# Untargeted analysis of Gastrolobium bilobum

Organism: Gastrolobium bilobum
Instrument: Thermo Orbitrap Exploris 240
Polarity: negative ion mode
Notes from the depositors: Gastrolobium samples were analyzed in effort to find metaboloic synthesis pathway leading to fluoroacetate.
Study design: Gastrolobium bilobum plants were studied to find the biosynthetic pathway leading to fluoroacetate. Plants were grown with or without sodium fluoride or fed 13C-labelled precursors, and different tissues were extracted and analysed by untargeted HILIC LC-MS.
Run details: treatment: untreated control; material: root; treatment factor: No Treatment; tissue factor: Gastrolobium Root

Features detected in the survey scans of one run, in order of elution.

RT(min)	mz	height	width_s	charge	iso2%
1.75	96.0203	4.4e4	2	-	-
1.75	236.0564	8.8e4	1	-	-
1.75	315.8929	4.8e4	2	-	-
1.76	653.1723	1.1e5	1	-	-
1.76	320.1254	6.1e4	1	-	-
1.76	432.8572	5.7e4	4	-	-
1.76	192.9287	8.7e4	5	-	-
1.76	348.8958	1.3e5	4	-	-
1.76	426.8386	1.0e5	5	-	-
1.76	494.8262	4.7e4	4	-	-
1.77	230.7663	6.1e4	1	-	-
1.77	138.8602	2.0e5	12	-	-
1.77	342.8773	1.9e5	6	-	-
1.77	123.9021	1.2e5	10	-	-
1.77	400.8358	5.5e4	5	-	-
1.77	488.8076	5.3e4	4	-	-
1.77	224.8034	1.9e5	10	-	-
1.78	416.8832	5.9e4	5	-	-
1.78	350.0720	1.2e5	1	-	-
1.78	341.1244	1.1e5	1	-	-
1.78	282.0844	2.7e5	1	-	-
1.78	180.9893	4.5e4	1	-	-
1.78	187.0975	8.9e4	1	-	-
1.78	276.0174	6.9e4	1	-	-
1.78	146.9660	2.1e5	6	-	-
1.78	245.9842	9.6e4	9	-	-
1.78	223.9086	6.9e4	7	-	-
1.78	346.9785	6.5e4	8	-	-
1.78	175.0612	4.9e4	2	-	-
1.79	285.9086	7.8e4	5	-	-
1.79	336.8589	7.0e4	4	-	-
1.79	351.1300	4.4e4	1	-	-
1.79	187.0378	4.1e5	1	-	-
1.79	151.0612	3.0e5	1	-	-
1.79	197.0666	3.0e5	1	-	-
1.79	229.9372	1.7e5	4	-	-
1.79	160.0615	1.7e5	1	-	-
1.79	116.9285	2.0e5	10	-	-
1.79	194.9058	1.8e5	7	-	-
1.79	335.8911	8.3e4	8	-	-
